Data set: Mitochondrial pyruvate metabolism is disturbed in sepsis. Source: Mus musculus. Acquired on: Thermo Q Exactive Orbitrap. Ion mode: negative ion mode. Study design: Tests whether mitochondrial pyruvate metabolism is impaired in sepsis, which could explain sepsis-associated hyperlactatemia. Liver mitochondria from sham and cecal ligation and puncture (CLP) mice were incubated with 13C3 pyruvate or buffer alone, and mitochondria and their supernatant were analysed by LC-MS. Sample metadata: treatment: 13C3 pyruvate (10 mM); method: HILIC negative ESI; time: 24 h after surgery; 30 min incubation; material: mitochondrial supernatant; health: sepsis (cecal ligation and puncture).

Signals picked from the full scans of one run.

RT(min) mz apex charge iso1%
29.55 401.337 8.1e5 - -
29.56 485.278 5.9e6 1 22
29.56 211.153 1.1e6 - -
29.57 295.201 2.1e6 1 18
29.57 449.301 2.0e6 1 29
29.57 320.305 1.2e6 1 25
29.57 213.185 9.6e5 - -
29.57 366.263 7.5e5 - -
29.57 398.309 3.6e5 - -
29.57 257.211 3.6e5 - -
29.57 214.081 3.2e5 - -
29.58 359.253 8.2e5 - -
29.58 479.385 7.4e5 - -
29.58 380.326 5.6e5 - -
29.58 377.315 4.7e5 - -
29.59 818.586 9.2e5 - -
29.59 489.333 4.2e5 - -
29.60 529.305 2.6e6 1 28
29.60 387.285 3.2e5 - -
29.61 213.074 4.1e5 - -
29.62 147.030 4.1e5 - -
29.62 422.309 3.2e5 - -
29.63 430.328 1.1e6 1 25
29.63 99.009 6.8e5 - -
29.64 573.331 1.6e6 1 26
29.64 818.586 9.8e5 - -
29.64 466.364 4.8e5 - -
29.64 490.364 3.3e5 - -
29.65 421.306 1.0e6 - -
29.67 272.222 2.9e6 1 17
29.67 352.247 1.8e6 1 22
29.67 324.253 1.2e6 1 19
29.67 168.176 8.5e5 - -
29.67 262.180 8.2e5 - -
29.67 421.378 6.2e5 - -
29.68 340.247 1.7e6 1 21
29.68 415.353 4.1e5 - -
29.68 325.248 3.6e5 - -
29.69 362.253 2.1e6 1 23
29.69 617.357 7.5e5 1 35
